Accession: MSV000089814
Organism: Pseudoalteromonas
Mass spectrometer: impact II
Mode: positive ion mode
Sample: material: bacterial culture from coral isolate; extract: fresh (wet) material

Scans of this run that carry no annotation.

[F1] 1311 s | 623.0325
114.128/11%
125.992/11%
289.942/21%
290.929/10%
291.938/11%
331.954/32%
351.960/15%
353.953/9%
373.962/10%
393.971/43%
413.977/22%
415.975/21%
455.988/30%
475.994/32%
477.990/39%
540.005/75%
541.006/13%
558.017/25%
620.708/17%
623.031/100%

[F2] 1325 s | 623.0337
125.991/8%
269.938/11%
289.945/16%
290.930/10%
329.959/9%
331.956/19%
351.959/21%
353.956/11%
393.971/32%
395.969/10%
413.978/19%
415.972/20%
455.989/27%
475.994/28%
477.990/37%
540.009/69%
541.007/9%
558.016/29%
620.706/13%
623.032/100%

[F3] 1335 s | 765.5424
173.096/5%
765.542/100%

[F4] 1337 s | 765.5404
173.093/4%
765.542/100%

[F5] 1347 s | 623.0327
125.991/12%
248.980/9%
269.937/12%
289.941/17%
290.927/16%
291.939/10%
331.953/36%
333.946/11%
351.959/24%
393.970/37%
395.967/9%
413.975/21%
415.973/21%
455.988/32%
457.981/10%
475.992/29%
477.988/44%
540.006/73%
558.018/30%
620.705/16%
623.032/100%

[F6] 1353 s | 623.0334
125.991/13%
269.938/16%
289.941/16%
309.952/9%
331.953/25%
351.960/17%
393.972/40%
395.966/12%
413.977/21%
415.973/21%
455.989/24%
475.994/28%
477.990/43%
540.006/82%
558.020/28%
620.705/17%
623.031/100%

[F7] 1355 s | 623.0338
125.992/14%
269.937/11%
289.944/16%
291.942/8%
331.954/24%
351.961/19%
353.955/14%
393.972/34%
413.977/19%
415.973/19%
455.987/28%
457.981/10%
475.993/24%
477.989/40%
540.008/66%
558.018/18%
620.704/15%
623.033/100%

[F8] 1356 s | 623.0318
125.992/11%
289.943/20%
290.928/9%
331.954/26%
351.960/15%
393.972/39%
413.978/18%
415.974/23%
455.990/22%
475.996/33%
477.990/42%
540.008/72%
558.017/28%
620.706/17%
623.032/100%

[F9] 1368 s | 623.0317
125.992/17%
245.937/9%
269.937/12%
274.932/9%
289.942/24%
290.928/8%
291.940/10%
329.959/10%
331.955/24%
333.951/12%
351.963/23%
393.971/44%
395.968/9%
413.977/25%
415.972/24%
455.987/26%
475.994/30%
477.988/38%
540.007/72%
558.018/30%
620.707/20%
623.034/100%

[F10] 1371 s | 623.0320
125.991/10%
269.936/11%
287.948/7%
289.943/15%
290.927/11%
309.951/9%
329.957/9%
331.954/24%
333.950/8%
351.960/20%
393.970/45%
413.978/33%
415.973/23%
455.986/28%
475.994/31%
477.989/43%
540.006/75%
558.016/25%
620.704/17%
623.032/100%

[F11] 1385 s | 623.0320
125.991/9%
269.936/13%
287.947/9%
289.944/16%
290.929/10%
331.952/25%
333.950/11%
351.961/17%
393.971/36%
413.977/23%
415.973/20%
455.989/23%
475.994/30%
477.990/42%
540.005/74%
558.015/23%
620.704/18%
623.031/100%

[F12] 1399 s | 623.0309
125.992/14%
269.937/13%
287.947/12%
289.944/19%
290.929/12%
291.938/11%
311.949/11%
331.954/19%
333.949/11%
351.961/18%
393.971/42%
413.978/26%
415.973/19%
455.989/23%
475.995/31%
477.990/45%
540.007/71%
558.019/29%
620.703/11%
623.031/100%

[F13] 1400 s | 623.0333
125.991/8%
269.937/12%
289.945/20%
331.954/19%
351.963/17%
353.953/10%
393.970/37%
413.979/25%
415.973/23%
455.987/29%
457.985/10%
475.994/31%
477.989/38%
540.006/71%
558.016/29%
620.706/17%
623.032/100%

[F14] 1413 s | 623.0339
125.992/12%
269.935/9%
289.943/22%
311.948/11%
329.960/10%
331.955/22%
333.948/9%
351.962/19%
393.971/38%
413.975/24%
415.973/16%
455.987/28%
457.984/10%
475.994/28%
477.990/37%
540.006/73%
558.015/23%
620.707/12%
623.031/100%

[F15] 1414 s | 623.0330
125.991/9%
186.964/8%
267.941/7%
269.937/15%
274.931/8%
289.943/15%
290.929/10%
291.939/9%
331.955/23%
351.960/18%
393.969/41%
413.976/32%
415.971/19%
455.988/26%
475.993/34%
477.990/34%
540.007/68%
541.008/14%
558.015/21%
623.031/100%

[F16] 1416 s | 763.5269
101.071/3%
115.087/1%
173.094/5%
218.054/1%
257.079/2%
272.102/4%
340.166/2%
763.527/100%

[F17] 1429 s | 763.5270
115.087/5%
173.093/5%
272.104/4%
763.525/100%

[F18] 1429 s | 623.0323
125.991/11%
248.979/7%
267.941/7%
269.936/12%
287.947/11%
288.932/7%
289.943/16%
290.927/11%
291.939/13%
292.923/6%
309.954/10%
311.948/9%
329.959/8%
331.953/28%
333.950/10%
351.961/18%
352.946/8%
353.955/10%
371.970/7%
391.975/8%
393.972/44%
411.980/7%
413.976/27%
415.973/22%
455.987/28%
457.988/8%
475.993/36%
477.988/53%
540.007/78%
541.009/12%
558.016/29%
623.031/100%

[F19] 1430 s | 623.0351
125.992/10%
186.963/8%
245.938/6%
267.941/9%
269.935/12%
274.934/8%
289.942/13%
290.929/16%
291.938/9%
309.953/8%
311.949/8%
329.960/10%
331.954/23%
333.949/10%
351.961/16%
352.943/7%
353.956/9%
373.963/10%
391.976/6%
393.972/43%
394.971/6%
395.967/7%
413.978/25%
415.972/22%
455.987/26%
457.983/9%
475.991/33%
477.990/38%
540.006/70%
541.008/10%
558.016/24%
623.031/100%

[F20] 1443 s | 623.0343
125.992/13%
168.002/5%
186.962/7%
245.936/5%
248.917/4%
248.980/6%
267.940/6%
269.937/13%
274.932/7%
287.948/8%
289.942/18%
290.926/11%
291.939/11%
292.921/6%
309.952/7%
311.947/7%
329.958/8%
331.954/23%
333.948/8%
349.963/6%
351.960/18%
352.943/9%
353.957/8%
373.965/9%
391.973/6%
393.970/42%
413.976/22%
415.970/18%
455.987/27%
457.983/9%
475.993/31%
477.990/36%
540.006/67%
541.009/10%
558.016/26%
623.032/100%

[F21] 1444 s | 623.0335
125.991/10%
186.964/7%
245.938/5%
247.931/5%
248.978/5%
267.942/7%
268.984/5%
269.938/11%
274.934/6%
287.947/8%
289.942/17%
290.926/9%
291.939/10%
309.954/6%
311.948/6%
329.958/7%
331.953/21%
333.949/6%
349.964/6%
351.961/16%
353.954/9%
373.963/7%
393.971/37%
395.968/6%
411.982/5%
413.977/22%
415.973/19%
455.988/21%
457.983/6%
475.993/28%
477.990/36%
540.006/69%
541.007/8%
558.016/27%
623.031/100%

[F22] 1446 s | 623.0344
125.992/10%
168.002/4%
186.963/6%
267.941/7%
269.937/12%
274.933/7%
287.950/8%
288.931/5%
289.943/18%
290.928/12%
291.939/8%
309.952/5%
311.948/6%
329.958/9%
331.954/28%
333.949/9%
349.964/5%
351.960/17%
352.945/6%
353.956/9%
371.966/5%
373.964/8%
391.973/5%
393.971/42%
395.967/7%
411.979/6%
413.978/28%
415.974/21%
455.987/29%
457.985/12%
475.993/33%
477.990/45%
540.006/83%
541.012/12%
558.019/29%
623.032/100%

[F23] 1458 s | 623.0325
125.992/10%
267.941/5%
269.936/13%
274.933/7%
287.948/6%
289.944/16%
290.927/11%
291.940/10%
292.922/5%
309.951/5%
311.947/8%
329.959/7%
331.954/26%
333.949/9%
349.964/6%
351.960/16%
352.945/6%
353.957/10%
371.968/5%
373.965/9%
391.976/6%
393.971/36%
395.968/6%
411.979/6%
413.977/25%
414.968/5%
415.974/23%
455.988/28%
457.982/6%
475.993/31%
477.990/40%
478.994/5%
540.006/73%
541.008/10%
558.018/32%
623.031/100%

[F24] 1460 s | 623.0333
125.992/10%
186.964/6%
248.979/7%
267.940/6%
269.938/13%
274.933/8%
287.948/10%
289.943/15%
290.927/10%
291.939/10%
309.952/7%
311.950/7%
329.957/8%
331.954/26%
332.942/6%
333.950/9%
349.964/7%
351.959/20%
352.945/7%
353.955/12%
373.967/7%
391.976/6%
393.970/49%
395.966/7%
413.978/30%
415.973/20%
416.957/6%
455.987/34%
457.982/9%
475.993/36%
477.990/45%
478.991/7%
540.007/83%
541.009/11%
558.017/33%
623.032/100%

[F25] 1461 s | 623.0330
125.991/8%
247.931/6%
248.980/5%
267.941/6%
269.938/10%
274.932/7%
287.947/9%
289.944/15%
290.927/10%
291.940/10%
292.923/7%
309.951/5%
311.947/9%
329.958/8%
331.954/26%
333.950/9%
351.961/17%
352.943/6%
353.958/10%
371.967/6%
373.964/8%
393.971/42%
394.970/5%
395.965/8%
411.980/5%
413.977/25%
415.971/19%
455.987/28%
457.984/8%
475.994/33%
477.990/43%
478.988/6%
540.006/72%
541.010/10%
558.017/29%
623.032/100%

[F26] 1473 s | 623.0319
125.991/11%
168.003/6%
247.933/5%
248.980/5%
267.941/7%
269.937/12%
274.934/7%
287.948/7%
289.944/16%
290.928/9%
291.939/10%
292.925/6%
311.947/9%
329.960/8%
331.953/25%
333.948/8%
349.965/7%
351.960/19%
352.947/6%
353.956/9%
371.969/5%
373.965/9%
391.976/6%
393.971/42%
395.967/9%
411.986/5%
413.977/19%
415.973/24%
455.988/29%
457.984/10%
475.993/28%
477.990/39%
540.006/74%
541.008/12%
558.016/28%
623.032/100%

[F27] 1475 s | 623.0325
125.991/13%
186.964/6%
206.969/5%
245.935/6%
247.933/5%
267.941/7%
269.936/12%
274.931/7%
287.948/7%
289.943/18%
290.927/10%
291.938/8%
309.952/5%
311.947/7%
329.957/9%
331.954/27%
333.949/10%
349.963/6%
351.960/18%
352.944/6%
353.956/8%
373.964/8%
393.970/38%
395.965/6%
411.983/6%
413.977/27%
415.971/20%
416.963/5%
455.987/28%
457.983/9%
475.994/29%
477.990/44%
540.007/75%
541.009/8%
558.017/27%
623.031/100%

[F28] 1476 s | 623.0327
125.992/9%
168.001/5%
186.964/6%
245.938/6%
248.981/6%
267.940/9%
269.937/15%
274.932/9%
287.948/9%
289.944/18%
290.927/11%
291.938/8%
309.952/6%
311.948/7%
329.957/11%
331.953/26%
333.949/8%
349.963/6%
351.960/18%
352.943/8%
353.955/9%
373.964/10%
391.974/6%
393.971/49%
395.967/10%
413.977/25%
415.971/23%
455.987/27%
457.984/9%
475.993/32%
477.989/43%
478.989/6%
540.006/79%
541.007/11%
558.016/30%
623.032/100%

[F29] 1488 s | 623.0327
125.991/10%
186.963/7%
248.980/5%
267.941/7%
269.937/13%
274.932/6%
287.947/7%
289.943/14%
290.928/11%
291.939/11%
292.922/5%
309.952/5%
311.950/7%
329.957/7%
331.954/27%
333.952/8%
349.965/6%
351.962/15%
352.944/7%
353.956/8%
354.943/5%
373.967/10%
393.972/40%
395.969/6%
413.977/24%
415.973/19%
416.957/5%
455.988/28%
457.983/10%
475.995/31%
477.989/46%
478.991/6%
540.006/78%
541.012/10%
558.017/29%
623.032/100%

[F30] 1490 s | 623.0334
125.992/11%
245.937/6%
248.981/5%
267.941/5%
269.937/10%
274.932/10%
287.949/7%
289.943/14%
290.927/12%
291.938/10%
309.952/6%
311.948/7%
329.958/8%
331.954/25%
332.940/5%
333.950/9%
349.965/6%
351.960/16%
352.944/6%
353.954/7%
371.970/5%
373.965/8%
391.975/6%
393.971/38%
395.968/7%
411.982/6%
413.976/25%
415.974/18%
455.988/24%
457.985/9%
475.994/31%
477.990/40%
540.007/69%
541.008/8%
558.017/27%
623.032/100%

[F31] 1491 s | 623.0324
125.991/11%
186.963/5%
245.937/5%
267.941/5%
269.937/10%
274.932/6%
287.949/8%
289.943/15%
290.931/12%
291.938/11%
292.924/6%
309.951/7%
311.947/9%
329.960/5%
331.955/27%
332.939/5%
333.949/8%
349.965/7%
351.960/17%
353.956/8%
371.967/5%
373.964/6%
391.976/5%
393.971/44%
395.966/6%
413.977/23%
415.972/21%
455.987/27%
457.985/7%
475.994/31%
477.989/38%
478.988/6%
540.006/75%
541.009/11%
558.016/32%
623.031/100%

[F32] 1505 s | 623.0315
125.992/11%
168.003/5%
186.963/6%
245.937/5%
247.934/5%
267.942/7%
269.937/14%
274.932/10%
287.949/8%
289.944/21%
290.927/13%
291.939/12%
309.951/9%
311.949/6%
329.958/10%
331.954/29%
333.951/11%
349.964/6%
351.959/19%
352.943/7%
353.956/7%
354.942/6%
373.963/8%
391.976/7%
393.971/43%
395.968/9%
413.976/33%
415.973/22%
455.988/31%
457.984/9%
475.995/33%
477.989/43%
540.007/81%
541.010/9%
558.018/28%
623.032/100%

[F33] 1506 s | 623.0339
125.993/8%
186.962/6%
269.938/9%
287.949/9%
289.944/15%
290.927/11%
291.938/7%
311.950/8%
331.955/26%
333.951/7%
351.960/13%
391.975/6%
393.972/35%
413.977/27%
415.972/20%
455.988/25%
457.984/9%
475.995/30%
477.990/39%
540.006/68%
541.008/9%
558.017/24%
623.033/100%

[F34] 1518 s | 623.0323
125.992/11%
248.980/9%
267.943/8%
269.938/17%
287.947/8%
289.944/23%
290.927/10%
291.940/13%
309.952/10%
311.948/11%
329.959/11%
331.954/30%
349.962/8%
351.959/22%
353.955/15%
373.966/12%
393.971/58%
395.967/10%
413.978/24%
415.973/27%
455.987/32%
457.984/13%
475.996/42%
477.991/51%
540.007/88%
541.012/10%
558.018/39%
623.033/100%

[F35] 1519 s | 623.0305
125.991/8%
269.937/8%
274.932/6%
287.948/8%
289.942/14%
290.927/8%
291.938/8%
329.959/6%
331.953/27%
333.951/9%
351.961/16%
353.957/7%
393.971/38%
413.978/24%
415.973/17%
455.987/26%
475.994/24%
477.990/36%
540.006/73%
541.007/9%
558.018/23%
623.031/100%

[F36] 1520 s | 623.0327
125.991/10%
186.961/6%
229.921/6%
269.936/18%
274.933/10%
287.947/9%
289.944/15%
290.927/12%
291.939/13%
311.949/7%
329.957/10%
331.952/33%
351.959/16%
353.955/13%
371.967/6%
373.965/9%
391.974/8%
393.971/42%
395.965/9%
413.977/23%
415.973/21%
455.988/28%
457.982/10%
475.993/32%
477.990/44%
478.989/11%
540.006/82%
541.007/7%
558.016/26%
623.031/100%

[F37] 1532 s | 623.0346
125.991/11%
206.968/7%
247.933/8%
269.938/15%
287.949/12%
289.943/21%
290.928/13%
291.940/13%
292.926/9%
329.957/12%
331.954/36%
349.966/9%
351.961/21%
352.943/8%
353.956/11%
354.940/8%
393.971/52%
395.966/10%
413.977/30%
415.972/29%
455.987/29%
457.983/9%
475.994/37%
477.989/53%
540.005/90%
541.013/11%
558.016/29%
623.032/100%

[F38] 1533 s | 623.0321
125.991/11%
248.980/7%
267.940/7%
269.938/14%
274.932/9%
287.946/8%
289.944/20%
290.926/9%
291.938/10%
309.953/10%
311.948/7%
329.958/11%
331.954/27%
333.949/9%
349.965/8%
351.960/22%
353.956/12%
373.967/7%
393.971/41%
413.977/23%
415.973/20%
455.987/25%
457.981/8%
475.994/33%
477.990/42%
540.007/82%
558.018/32%
623.032/100%

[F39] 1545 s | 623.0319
125.991/17%
186.962/8%
267.941/7%
269.936/17%
274.932/11%
287.946/11%
289.942/22%
290.928/16%
291.938/14%
309.951/9%
329.957/13%
331.953/29%
333.950/16%
349.964/7%
351.959/24%
352.945/9%
353.956/13%
373.962/14%
393.971/51%
413.978/31%
415.972/27%
455.988/36%
457.984/13%
475.993/49%
477.989/56%
540.007/100%
541.008/13%
558.020/34%
623.032/94%

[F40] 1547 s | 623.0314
125.991/11%
168.002/8%
245.939/7%
248.980/7%
269.938/11%
287.947/9%
289.943/17%
290.928/12%
291.940/8%
292.921/8%
309.952/9%
311.947/11%
329.958/8%
331.955/30%
333.950/11%
351.960/19%
352.944/7%
373.965/9%
393.970/37%
395.968/11%
413.977/24%
415.972/22%
455.987/21%
457.983/10%
475.993/26%
477.990/39%
540.007/76%
541.010/11%
558.019/32%
623.032/100%
